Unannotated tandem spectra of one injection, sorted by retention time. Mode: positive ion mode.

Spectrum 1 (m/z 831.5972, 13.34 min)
831.596 [1.00]
719.475 [0.26]
829.570 [0.15]
661.466 [0.11]
626.265 [0.09]
221.098 [0.09]
720.465 [0.09]
177.127 [0.08]
267.086 [0.08]
827.640 [0.08]
195.099 [0.08]
810.604 [0.08]
504.240 [0.07]
829.648 [0.06]
523.288 [0.06]
315.195 [0.06]
575.419 [0.06]
827.573 [0.06]
549.255 [0.06]
722.648 [0.06]
829.819 [0.06]
534.268 [0.06]
392.298 [0.05]
609.358 [0.05]
722.478 [0.05]
828.837 [0.05]

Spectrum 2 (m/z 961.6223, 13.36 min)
961.619 [1.00]
959.661 [0.81]
958.659 [0.57]
349.128 [0.38]
901.592 [0.16]
790.479 [0.13]
367.139 [0.13]
368.155 [0.13]
423.205 [0.12]
321.138 [0.12]
331.120 [0.12]
350.127 [0.12]
303.119 [0.11]
342.163 [0.10]
479.268 [0.09]
899.636 [0.08]
190.125 [0.08]
729.478 [0.08]
339.103 [0.08]
275.110 [0.07]
898.633 [0.07]
902.616 [0.07]
206.089 [0.07]
462.280 [0.07]
847.535 [0.07]
957.646 [0.07]
305.135 [0.06]
846.524 [0.06]
257.132 [0.06]
285.113 [0.06]
313.104 [0.06]
304.123 [0.05]
388.247 [0.05]
239.113 [0.05]
900.670 [0.05]

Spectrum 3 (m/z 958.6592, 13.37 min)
958.664 [1.00]
349.130 [0.20]
956.643 [0.15]
331.115 [0.14]
303.122 [0.13]
898.651 [0.12]
367.135 [0.11]
899.639 [0.11]
285.111 [0.09]
406.179 [0.09]
506.258 [0.08]
591.261 [0.08]
902.600 [0.08]
209.084 [0.07]
433.316 [0.07]
146.120 [0.07]
901.594 [0.06]
653.294 [0.06]
361.187 [0.06]
388.174 [0.06]
900.659 [0.06]
321.145 [0.06]
829.530 [0.06]
846.539 [0.05]
389.180 [0.05]
726.486 [0.05]
333.099 [0.05]
337.090 [0.05]

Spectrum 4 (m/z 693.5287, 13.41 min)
693.525 [1.00]
691.459 [0.11]
623.402 [0.10]
411.269 [0.10]
651.468 [0.10]
335.168 [0.08]
412.296 [0.06]
690.601 [0.06]

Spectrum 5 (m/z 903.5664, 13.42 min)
903.572 [1.00]
581.218 [0.75]
555.232 [0.66]
631.252 [0.66]
537.229 [0.57]
613.239 [0.50]
587.268 [0.47]
625.266 [0.42]
538.260 [0.25]
900.724 [0.24]
901.621 [0.21]
538.232 [0.20]
901.563 [0.18]
547.232 [0.17]
606.254 [0.17]
505.258 [0.17]
594.248 [0.16]
513.219 [0.16]
609.262 [0.16]
899.506 [0.15]
899.690 [0.15]
531.239 [0.15]
540.872 [0.15]
623.302 [0.15]
593.232 [0.14]
632.258 [0.14]
901.677 [0.13]
900.606 [0.12]
496.203 [0.11]
607.246 [0.11]
521.262 [0.11]
565.227 [0.11]
627.282 [0.11]
538.051 [0.10]
571.241 [0.10]
503.247 [0.10]

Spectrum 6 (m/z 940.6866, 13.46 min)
940.682 [1.00]
938.536 [0.13]
829.566 [0.10]
938.679 [0.09]
661.223 [0.09]
127.151 [0.08]
164.107 [0.08]
171.115 [0.08]
881.663 [0.08]
937.549 [0.08]
660.224 [0.07]
828.569 [0.07]
357.161 [0.07]
374.155 [0.06]
601.264 [0.06]
641.220 [0.06]
768.516 [0.06]
936.607 [0.05]
599.220 [0.05]
769.533 [0.05]

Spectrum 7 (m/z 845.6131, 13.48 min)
845.611 [1.00]
842.650 [0.33]
279.086 [0.23]
843.635 [0.23]
733.486 [0.13]
785.589 [0.10]
673.462 [0.10]
207.102 [0.08]
235.096 [0.07]
734.488 [0.07]
730.524 [0.06]
561.331 [0.04]
297.096 [0.04]
673.515 [0.04]
786.592 [0.04]
783.586 [0.04]
565.242 [0.04]
842.548 [0.04]
504.248 [0.04]
333.199 [0.04]
777.551 [0.03]
236.118 [0.03]
277.154 [0.03]
323.164 [0.03]
280.090 [0.03]
298.104 [0.03]
622.374 [0.03]
674.451 [0.03]
778.572 [0.03]
621.355 [0.03]
844.086 [0.03]
618.400 [0.03]
841.695 [0.02]
833.595 [0.02]
521.306 [0.02]
735.504 [0.02]

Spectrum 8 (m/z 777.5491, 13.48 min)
777.548 [1.00]
775.532 [0.41]
267.085 [0.17]
497.302 [0.15]
219.064 [0.10]
773.584 [0.07]
265.067 [0.07]
521.314 [0.06]
774.525 [0.06]
774.605 [0.06]
663.401 [0.05]
514.458 [0.05]
249.077 [0.05]
186.042 [0.05]
717.523 [0.05]
179.075 [0.05]
636.313 [0.05]
589.331 [0.05]
498.321 [0.05]
463.297 [0.04]
522.309 [0.04]
664.408 [0.04]
666.434 [0.04]
552.287 [0.04]
313.264 [0.04]
477.207 [0.03]
193.084 [0.03]
293.166 [0.03]

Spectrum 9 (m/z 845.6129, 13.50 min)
845.611 [1.00]
842.645 [0.20]
843.651 [0.14]
785.592 [0.11]
279.086 [0.11]
733.485 [0.08]
297.099 [0.06]
786.597 [0.05]
734.486 [0.05]
673.476 [0.05]
735.494 [0.05]
235.098 [0.04]
207.100 [0.04]
280.088 [0.04]
561.333 [0.04]
730.529 [0.03]
621.365 [0.03]
565.262 [0.02]
521.314 [0.02]
622.369 [0.02]
503.253 [0.02]
731.533 [0.02]
841.676 [0.02]
777.546 [0.02]
217.085 [0.02]
191.069 [0.02]
779.563 [0.02]
674.480 [0.02]
189.087 [0.02]
317.163 [0.02]
787.602 [0.02]
618.396 [0.02]
262.077 [0.02]
305.169 [0.02]
830.669 [0.02]
298.098 [0.02]

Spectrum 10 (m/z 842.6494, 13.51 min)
842.647 [1.00]
279.085 [0.83]
785.586 [0.53]
733.486 [0.44]
297.095 [0.25]
561.342 [0.21]
235.098 [0.20]
786.592 [0.18]
734.491 [0.16]
730.515 [0.15]
618.401 [0.14]
280.090 [0.14]
207.099 [0.13]
305.165 [0.12]
673.460 [0.12]
651.477 [0.11]
621.356 [0.10]
449.210 [0.09]
674.469 [0.09]
261.074 [0.09]
784.599 [0.08]
565.238 [0.08]
777.547 [0.08]
562.340 [0.08]
323.157 [0.08]
840.628 [0.08]
735.494 [0.07]
652.492 [0.07]
251.088 [0.07]
521.348 [0.07]
729.439 [0.07]
305.218 [0.07]
215.073 [0.06]
763.633 [0.06]
236.099 [0.06]
190.098 [0.06]

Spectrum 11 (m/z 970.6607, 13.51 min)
970.658 [1.00]
418.186 [0.21]
351.106 [0.20]
861.589 [0.17]
913.664 [0.15]
910.640 [0.13]
501.321 [0.12]
356.185 [0.12]
914.728 [0.12]
798.508 [0.11]
610.155 [0.10]
801.566 [0.10]
967.687 [0.09]
858.529 [0.09]
400.178 [0.09]
696.847 [0.08]
201.084 [0.08]
967.487 [0.08]
673.264 [0.08]
911.650 [0.08]
305.096 [0.07]
914.653 [0.07]
968.471 [0.07]
336.163 [0.07]
146.117 [0.07]
862.557 [0.07]
147.117 [0.06]
854.620 [0.06]
560.307 [0.06]
966.563 [0.06]
968.698 [0.06]
611.159 [0.06]
746.466 [0.06]
537.410 [0.05]

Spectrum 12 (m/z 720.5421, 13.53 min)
720.545 [1.00]
496.288 [0.31]
608.412 [0.22]
278.140 [0.20]
324.145 [0.20]
497.297 [0.18]
436.267 [0.15]
452.306 [0.14]
260.129 [0.13]
390.265 [0.13]
346.277 [0.13]
609.426 [0.11]
234.152 [0.10]
384.159 [0.09]
262.144 [0.09]
342.168 [0.08]
498.302 [0.08]
548.391 [0.08]
216.139 [0.08]
717.524 [0.08]
437.271 [0.08]
306.133 [0.07]
432.267 [0.07]
385.166 [0.06]
149.060 [0.06]
341.177 [0.06]
393.298 [0.06]
450.287 [0.06]
717.598 [0.05]
296.147 [0.05]
718.506 [0.05]
362.254 [0.05]
221.035 [0.05]
718.564 [0.05]
372.253 [0.05]
340.177 [0.04]

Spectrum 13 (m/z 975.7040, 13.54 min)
973.693 [1.00]
971.662 [0.29]
975.708 [0.20]
972.675 [0.19]
913.674 [0.12]
351.104 [0.10]
972.745 [0.10]
971.730 [0.09]
382.168 [0.07]
351.149 [0.07]
400.170 [0.06]
333.097 [0.06]
970.656 [0.06]
914.712 [0.06]
402.191 [0.06]
327.195 [0.05]
424.245 [0.05]
384.180 [0.05]
376.319 [0.05]
915.675 [0.05]
914.671 [0.05]
149.103 [0.05]
308.158 [0.05]
448.202 [0.05]
973.580 [0.04]
307.111 [0.04]
697.348 [0.04]
418.178 [0.04]
315.077 [0.04]
864.510 [0.04]
122.094 [0.04]
803.553 [0.04]
973.373 [0.04]
287.090 [0.03]
861.523 [0.03]
261.124 [0.03]

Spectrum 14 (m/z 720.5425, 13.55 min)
720.539 [1.00]
608.410 [0.28]
496.293 [0.27]
324.148 [0.19]
609.414 [0.18]
436.273 [0.12]
260.133 [0.12]
278.141 [0.12]
262.142 [0.11]
234.151 [0.10]
452.299 [0.10]
384.168 [0.10]
306.132 [0.09]
280.154 [0.09]
346.271 [0.08]
550.394 [0.08]
288.127 [0.08]
390.257 [0.08]
257.057 [0.07]
587.380 [0.06]
135.115 [0.06]
307.137 [0.06]
392.281 [0.06]
340.174 [0.06]
394.276 [0.06]
366.161 [0.06]
548.410 [0.06]
718.529 [0.06]
437.265 [0.06]
718.462 [0.06]
717.552 [0.05]
216.134 [0.05]
347.282 [0.05]
497.300 [0.05]
236.145 [0.05]
222.046 [0.05]

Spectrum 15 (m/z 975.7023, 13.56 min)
973.692 [1.00]
972.664 [0.26]
971.662 [0.22]
975.708 [0.21]
970.659 [0.11]
913.665 [0.08]
914.679 [0.07]
305.097 [0.07]
912.642 [0.06]
420.198 [0.06]
259.097 [0.06]
351.107 [0.05]
739.517 [0.05]
911.638 [0.05]
489.287 [0.05]
862.568 [0.05]
142.939 [0.05]
915.683 [0.05]
419.189 [0.05]
861.573 [0.05]
909.552 [0.04]
146.117 [0.04]
363.150 [0.04]
287.106 [0.04]
181.055 [0.04]
801.527 [0.04]
932.543 [0.04]
333.091 [0.04]
122.092 [0.04]
375.249 [0.04]
805.553 [0.04]
514.334 [0.04]
674.445 [0.03]
802.547 [0.03]
808.467 [0.03]
307.122 [0.03]

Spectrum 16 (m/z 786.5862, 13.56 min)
786.585 [1.00]
783.502 [0.59]
784.503 [0.33]
783.593 [0.29]
784.566 [0.28]
677.424 [0.25]
235.102 [0.22]
279.084 [0.22]
729.528 [0.22]
678.446 [0.18]
675.461 [0.18]
548.380 [0.17]
124.082 [0.16]
618.433 [0.16]
674.470 [0.16]
280.090 [0.15]
566.335 [0.15]
780.205 [0.15]
225.119 [0.14]
261.078 [0.14]
672.432 [0.13]
617.419 [0.12]
348.172 [0.12]
563.349 [0.12]
347.226 [0.11]
562.328 [0.11]
265.145 [0.11]
403.284 [0.11]
233.082 [0.10]
297.105 [0.10]
561.341 [0.10]

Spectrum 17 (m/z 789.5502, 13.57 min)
789.549 [1.00]
677.424 [0.17]
279.087 [0.16]
786.584 [0.13]
787.592 [0.12]
678.435 [0.07]
729.529 [0.06]
280.099 [0.05]
675.465 [0.05]
235.098 [0.05]
674.455 [0.05]
617.398 [0.04]
548.386 [0.04]
785.568 [0.04]
505.275 [0.04]
785.100 [0.04]
565.298 [0.04]
618.436 [0.03]
146.068 [0.03]
521.322 [0.03]
685.548 [0.03]
730.543 [0.03]
722.627 [0.03]
364.226 [0.03]
206.127 [0.03]
465.246 [0.03]
119.089 [0.03]
786.059 [0.02]
702.091 [0.02]
351.212 [0.02]
262.191 [0.02]
733.484 [0.02]
252.084 [0.02]
561.328 [0.02]
305.211 [0.02]
405.228 [0.02]

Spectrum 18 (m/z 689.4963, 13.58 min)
689.496 [1.00]
465.245 [0.21]
577.371 [0.20]
687.544 [0.14]
578.369 [0.12]
686.536 [0.10]
685.533 [0.06]
686.617 [0.06]
570.322 [0.06]
521.308 [0.05]
687.018 [0.05]
687.432 [0.05]
289.145 [0.04]
466.255 [0.04]
686.493 [0.04]
687.631 [0.04]
353.128 [0.03]
580.403 [0.03]
685.993 [0.03]

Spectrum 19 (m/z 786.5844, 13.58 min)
786.584 [1.00]
677.428 [0.57]
279.086 [0.43]
235.096 [0.38]
297.094 [0.32]
783.498 [0.32]
729.528 [0.23]
506.285 [0.18]
548.395 [0.18]
353.152 [0.16]
617.403 [0.16]
207.100 [0.15]
362.240 [0.15]
565.319 [0.14]
674.462 [0.13]
461.289 [0.13]
280.083 [0.12]
784.575 [0.12]
784.515 [0.12]
675.464 [0.11]
565.279 [0.11]
562.371 [0.11]
435.174 [0.10]
251.094 [0.10]
348.182 [0.10]
595.427 [0.09]
679.449 [0.09]
233.085 [0.09]
561.320 [0.08]
767.559 [0.08]
566.322 [0.08]
730.527 [0.08]
782.524 [0.08]
122.095 [0.08]
436.275 [0.08]
567.306 [0.07]

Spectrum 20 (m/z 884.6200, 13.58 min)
591.261 [1.00]
609.271 [0.48]
592.262 [0.39]
531.238 [0.28]
549.250 [0.23]
559.234 [0.20]
608.263 [0.19]
610.272 [0.18]
532.240 [0.15]
869.556 [0.10]
560.235 [0.10]
548.240 [0.08]
884.616 [0.07]
550.254 [0.06]
590.249 [0.06]
503.248 [0.06]
870.560 [0.05]
515.242 [0.05]
611.274 [0.05]
577.247 [0.04]
541.226 [0.04]
593.274 [0.04]
459.210 [0.04]
533.245 [0.03]
559.305 [0.03]
881.597 [0.03]
475.210 [0.03]
882.586 [0.03]
581.308 [0.03]
516.244 [0.03]
871.563 [0.02]
521.228 [0.02]
522.243 [0.02]
476.251 [0.02]
561.245 [0.02]
535.232 [0.02]

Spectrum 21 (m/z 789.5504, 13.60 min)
789.551 [1.00]
279.088 [0.21]
677.423 [0.15]
786.584 [0.14]
729.531 [0.13]
787.593 [0.13]
678.429 [0.09]
617.399 [0.07]
235.097 [0.07]
297.097 [0.06]
207.101 [0.06]
730.531 [0.05]
674.462 [0.05]
505.272 [0.05]
618.414 [0.05]
261.072 [0.04]
731.535 [0.04]
189.092 [0.03]
675.457 [0.03]
233.082 [0.03]
409.220 [0.03]
217.085 [0.03]
353.156 [0.02]
122.095 [0.02]
236.097 [0.02]
251.093 [0.02]
566.303 [0.02]
506.278 [0.02]
262.197 [0.02]
673.474 [0.02]
676.457 [0.02]
786.783 [0.02]
786.029 [0.02]
280.090 [0.02]
786.201 [0.02]
565.313 [0.02]

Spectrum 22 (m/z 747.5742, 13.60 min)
747.573 [1.00]
745.565 [0.63]
635.445 [0.21]
709.376 [0.15]
710.357 [0.12]
743.598 [0.11]
633.432 [0.09]
620.504 [0.08]
711.380 [0.07]
322.078 [0.07]
744.664 [0.07]
634.435 [0.07]
710.388 [0.07]
521.316 [0.06]
636.452 [0.05]
523.321 [0.05]
276.119 [0.05]
744.392 [0.05]
322.124 [0.04]
746.042 [0.04]

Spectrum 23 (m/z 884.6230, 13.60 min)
591.261 [1.00]
592.266 [0.54]
609.271 [0.51]
559.235 [0.29]
531.239 [0.23]
549.246 [0.20]
884.623 [0.19]
610.271 [0.18]
608.264 [0.17]
548.244 [0.15]
550.257 [0.15]
593.271 [0.13]
560.234 [0.10]
869.564 [0.10]
611.281 [0.08]
515.244 [0.07]
503.249 [0.06]
532.245 [0.05]
607.264 [0.05]
513.231 [0.05]
870.565 [0.04]
504.242 [0.04]
882.582 [0.04]
537.255 [0.04]
658.355 [0.03]
881.589 [0.03]
536.243 [0.03]
590.250 [0.03]
775.541 [0.03]
828.575 [0.03]
519.230 [0.03]
516.253 [0.03]
374.159 [0.03]
375.165 [0.03]
505.245 [0.03]
575.259 [0.03]

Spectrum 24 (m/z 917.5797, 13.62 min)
551.266 [1.00]
917.580 [0.55]
552.273 [0.42]
553.275 [0.17]
639.286 [0.15]
830.575 [0.12]
640.288 [0.08]
579.263 [0.08]
831.575 [0.07]
606.244 [0.05]
607.252 [0.05]
578.254 [0.04]
832.576 [0.04]
479.245 [0.04]
537.243 [0.03]
885.555 [0.03]
580.265 [0.03]
608.256 [0.03]
508.286 [0.03]
858.548 [0.03]
641.279 [0.03]
621.266 [0.02]
191.175 [0.02]
231.194 [0.02]
886.544 [0.02]
330.195 [0.02]
591.256 [0.02]
624.270 [0.02]
829.560 [0.02]
480.251 [0.02]
913.574 [0.02]
283.156 [0.02]
619.336 [0.02]
565.250 [0.02]
683.026 [0.02]
260.098 [0.02]

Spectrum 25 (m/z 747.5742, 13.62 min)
747.577 [1.00]
745.564 [0.22]
635.449 [0.21]
633.435 [0.15]
636.456 [0.12]
709.373 [0.12]
709.388 [0.08]
523.326 [0.07]
744.529 [0.06]
744.590 [0.06]
521.313 [0.06]
743.577 [0.06]
745.422 [0.06]
505.323 [0.06]
637.444 [0.05]
710.393 [0.05]
641.390 [0.05]
746.068 [0.05]
526.424 [0.05]
603.423 [0.04]
692.517 [0.04]
522.314 [0.04]
711.370 [0.04]
250.137 [0.03]
517.271 [0.03]
579.371 [0.03]
525.323 [0.03]

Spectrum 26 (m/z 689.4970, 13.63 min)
689.498 [1.00]
577.362 [0.27]
579.385 [0.25]
580.395 [0.23]
467.261 [0.20]
687.517 [0.18]
686.360 [0.09]
686.826 [0.09]
687.626 [0.09]
465.244 [0.09]
178.124 [0.08]
686.495 [0.08]
687.441 [0.07]
578.374 [0.07]
686.555 [0.06]
685.568 [0.05]
686.672 [0.05]

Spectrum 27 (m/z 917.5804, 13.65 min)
551.265 [1.00]
552.270 [0.69]
917.577 [0.66]
553.274 [0.19]
639.280 [0.18]
830.568 [0.13]
640.286 [0.10]
579.259 [0.10]
607.253 [0.08]
831.571 [0.06]
606.245 [0.05]
547.231 [0.05]
554.271 [0.04]
565.240 [0.04]
641.286 [0.04]
566.244 [0.04]
580.263 [0.04]
914.691 [0.03]
832.566 [0.03]
494.268 [0.03]
550.846 [0.03]
465.222 [0.03]
480.257 [0.03]
493.259 [0.02]
885.549 [0.02]
625.234 [0.02]
146.117 [0.02]
591.249 [0.02]
608.259 [0.02]
479.242 [0.02]
518.247 [0.02]
492.259 [0.02]
305.109 [0.02]
448.261 [0.02]
331.246 [0.02]
915.633 [0.02]

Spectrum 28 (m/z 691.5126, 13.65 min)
691.511 [1.00]
689.497 [0.39]
579.385 [0.20]
688.518 [0.08]
467.262 [0.06]
577.364 [0.05]
580.385 [0.05]
687.530 [0.05]
468.254 [0.05]
465.242 [0.04]
311.297 [0.03]
261.189 [0.03]
466.229 [0.03]
561.314 [0.03]
678.680 [0.03]
505.299 [0.03]
605.415 [0.02]
414.237 [0.02]
472.387 [0.02]

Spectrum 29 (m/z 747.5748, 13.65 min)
747.572 [1.00]
635.446 [0.16]
745.555 [0.09]
636.451 [0.07]
709.376 [0.06]
523.330 [0.06]
744.554 [0.05]
505.297 [0.04]
745.032 [0.04]
524.314 [0.03]
633.429 [0.03]
637.453 [0.03]
744.629 [0.03]
411.194 [0.02]
744.025 [0.02]
743.653 [0.02]
743.525 [0.02]
733.426 [0.02]

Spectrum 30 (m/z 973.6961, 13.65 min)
973.691 [1.00]
970.659 [0.29]
970.723 [0.24]
971.666 [0.20]
418.190 [0.13]
351.109 [0.12]
913.669 [0.09]
971.738 [0.08]
914.676 [0.08]
969.725 [0.08]
323.103 [0.07]
261.118 [0.06]
354.169 [0.06]
333.095 [0.06]
305.100 [0.06]
352.104 [0.06]
801.554 [0.06]
400.172 [0.06]
861.573 [0.05]
219.093 [0.05]
501.313 [0.05]
915.596 [0.05]
731.433 [0.05]
862.583 [0.04]
915.669 [0.04]
802.574 [0.04]
449.199 [0.04]
911.622 [0.04]
489.319 [0.04]
862.531 [0.04]
634.349 [0.04]
671.413 [0.04]
287.091 [0.03]
326.186 [0.03]

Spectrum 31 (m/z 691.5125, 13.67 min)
691.509 [1.00]
689.493 [0.42]
579.384 [0.20]
465.246 [0.09]
580.381 [0.09]
467.257 [0.08]
687.553 [0.07]
577.370 [0.05]
578.380 [0.05]
177.171 [0.04]
334.155 [0.04]
414.241 [0.04]
578.581 [0.04]
581.386 [0.04]
460.401 [0.03]
688.532 [0.03]
466.250 [0.03]
449.251 [0.03]
523.327 [0.03]
689.388 [0.03]
468.264 [0.03]

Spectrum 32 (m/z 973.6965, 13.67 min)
973.691 [1.00]
970.654 [0.27]
971.666 [0.16]
913.673 [0.13]
970.717 [0.13]
351.108 [0.12]
305.103 [0.09]
861.570 [0.06]
289.107 [0.06]
914.668 [0.06]
146.114 [0.05]
333.099 [0.05]
309.163 [0.05]
352.115 [0.05]
801.549 [0.05]
474.255 [0.05]
969.699 [0.05]
911.652 [0.05]
287.091 [0.04]
259.094 [0.04]
215.105 [0.04]
359.168 [0.04]
376.252 [0.04]
862.569 [0.04]
382.158 [0.03]
910.630 [0.03]
532.320 [0.03]
217.103 [0.03]
802.552 [0.03]
261.111 [0.03]
969.634 [0.03]
917.677 [0.03]
269.080 [0.03]
449.192 [0.03]
418.190 [0.03]
799.539 [0.03]

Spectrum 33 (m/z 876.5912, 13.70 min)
876.596 [1.00]
323.115 [0.63]
305.100 [0.49]
287.092 [0.42]
873.637 [0.37]
874.652 [0.32]
873.509 [0.27]
146.114 [0.23]
245.079 [0.22]
209.087 [0.22]
259.097 [0.20]
763.530 [0.19]
874.525 [0.19]
277.109 [0.18]
379.170 [0.17]
374.159 [0.17]
221.077 [0.16]
817.589 [0.16]
872.605 [0.15]
324.120 [0.15]
261.112 [0.13]
764.539 [0.13]
816.596 [0.13]
231.104 [0.12]
789.576 [0.12]
779.638 [0.12]
306.112 [0.11]
816.557 [0.11]
651.408 [0.11]
448.250 [0.11]
151.082 [0.11]
217.096 [0.11]
291.254 [0.11]
553.279 [0.10]
269.101 [0.10]
363.166 [0.10]

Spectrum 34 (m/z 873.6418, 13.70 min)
873.635 [1.00]
305.101 [0.69]
323.116 [0.43]
287.095 [0.35]
222.080 [0.33]
870.527 [0.31]
870.629 [0.31]
259.094 [0.29]
593.286 [0.26]
245.084 [0.24]
519.360 [0.21]
815.560 [0.20]
146.115 [0.20]
591.303 [0.20]
181.085 [0.19]
831.565 [0.19]
703.444 [0.19]
763.528 [0.18]
816.569 [0.17]
306.107 [0.16]
871.604 [0.16]
817.641 [0.16]
762.508 [0.16]
283.264 [0.16]
594.273 [0.16]
379.171 [0.15]
351.186 [0.15]
869.587 [0.15]
871.735 [0.15]
260.111 [0.15]
592.249 [0.15]
219.070 [0.14]
324.119 [0.14]
193.088 [0.14]
289.279 [0.14]
296.131 [0.14]

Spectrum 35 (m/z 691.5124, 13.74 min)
691.509 [1.00]
689.499 [0.85]
577.371 [0.33]
578.378 [0.18]
579.390 [0.16]
465.253 [0.15]
580.391 [0.11]
353.123 [0.06]
242.180 [0.05]
466.253 [0.05]
689.644 [0.05]
467.259 [0.05]
633.482 [0.05]
412.311 [0.04]
259.165 [0.04]
503.307 [0.03]
521.307 [0.03]
260.237 [0.03]
449.240 [0.03]
335.107 [0.03]
447.242 [0.03]
533.385 [0.03]

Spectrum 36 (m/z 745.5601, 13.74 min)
745.558 [1.00]
633.434 [0.27]
521.309 [0.23]
634.442 [0.20]
743.592 [0.20]
635.448 [0.19]
505.315 [0.16]
709.385 [0.15]
636.443 [0.12]
409.175 [0.10]
459.309 [0.09]
743.488 [0.08]
188.113 [0.08]
742.705 [0.08]
523.307 [0.07]
410.207 [0.06]
743.422 [0.06]
741.577 [0.06]
742.515 [0.06]
744.047 [0.05]

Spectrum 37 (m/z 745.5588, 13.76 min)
745.555 [1.00]
633.430 [0.32]
521.304 [0.27]
635.446 [0.21]
522.317 [0.14]
409.183 [0.11]
636.445 [0.09]
634.437 [0.09]
743.574 [0.09]
709.389 [0.09]
523.327 [0.06]
223.076 [0.06]
637.470 [0.06]
524.305 [0.06]
587.230 [0.06]
721.937 [0.06]
504.344 [0.05]
744.044 [0.05]
741.550 [0.04]
503.318 [0.04]
136.117 [0.04]
391.175 [0.04]

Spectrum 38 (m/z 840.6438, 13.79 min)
279.086 [1.00]
297.097 [0.57]
785.588 [0.45]
233.080 [0.43]
733.492 [0.34]
673.465 [0.32]
251.096 [0.30]
840.640 [0.28]
261.076 [0.27]
207.102 [0.25]
786.594 [0.19]
235.095 [0.14]
217.086 [0.12]
503.245 [0.10]
280.092 [0.10]
730.496 [0.09]
187.073 [0.07]
566.248 [0.07]
409.216 [0.07]
317.172 [0.07]
652.480 [0.07]
219.063 [0.07]
565.250 [0.07]
205.087 [0.07]
763.603 [0.07]
186.113 [0.07]
561.339 [0.07]
161.096 [0.06]
430.238 [0.06]
560.249 [0.06]
243.062 [0.06]
561.192 [0.06]
603.340 [0.06]
731.524 [0.06]
764.609 [0.06]
298.102 [0.06]

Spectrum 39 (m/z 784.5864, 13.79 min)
279.087 [1.00]
297.097 [0.83]
729.528 [0.35]
505.279 [0.30]
617.399 [0.28]
261.071 [0.26]
233.082 [0.26]
677.427 [0.22]
234.085 [0.21]
251.089 [0.17]
205.087 [0.17]
307.155 [0.16]
335.142 [0.15]
235.101 [0.14]
207.100 [0.14]
280.094 [0.13]
122.094 [0.13]
483.299 [0.12]
151.091 [0.11]
781.607 [0.11]
135.054 [0.10]
145.067 [0.10]
565.303 [0.10]
223.105 [0.10]
561.347 [0.10]
153.053 [0.10]
215.071 [0.09]
243.065 [0.09]
269.107 [0.09]
573.407 [0.09]
672.446 [0.08]
376.182 [0.08]
187.074 [0.08]
189.089 [0.08]
521.322 [0.08]
709.552 [0.07]

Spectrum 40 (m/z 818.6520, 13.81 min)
818.651 [1.00]
706.525 [0.29]
550.411 [0.26]
662.540 [0.18]
280.152 [0.15]
392.280 [0.14]
438.285 [0.12]
815.565 [0.12]
816.539 [0.12]
537.252 [0.10]
707.524 [0.09]
663.540 [0.09]
538.254 [0.09]
816.588 [0.09]
535.254 [0.08]
504.396 [0.08]
324.147 [0.08]
464.270 [0.07]
326.154 [0.07]
436.272 [0.07]
439.287 [0.07]
352.139 [0.07]
548.390 [0.07]
288.128 [0.07]
420.269 [0.07]
660.514 [0.06]
595.404 [0.06]
189.131 [0.06]
816.080 [0.06]
815.073 [0.06]
577.400 [0.05]
505.406 [0.05]
278.135 [0.05]
814.576 [0.05]
536.271 [0.05]
551.414 [0.05]

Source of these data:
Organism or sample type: Cyanobacteria
Acquired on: maXis
Preparation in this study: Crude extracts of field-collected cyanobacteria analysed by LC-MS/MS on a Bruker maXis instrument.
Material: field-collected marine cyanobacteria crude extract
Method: maXis LC-MS/MS
Dataset: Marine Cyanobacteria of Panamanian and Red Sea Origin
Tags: cyanobacteria
Accession: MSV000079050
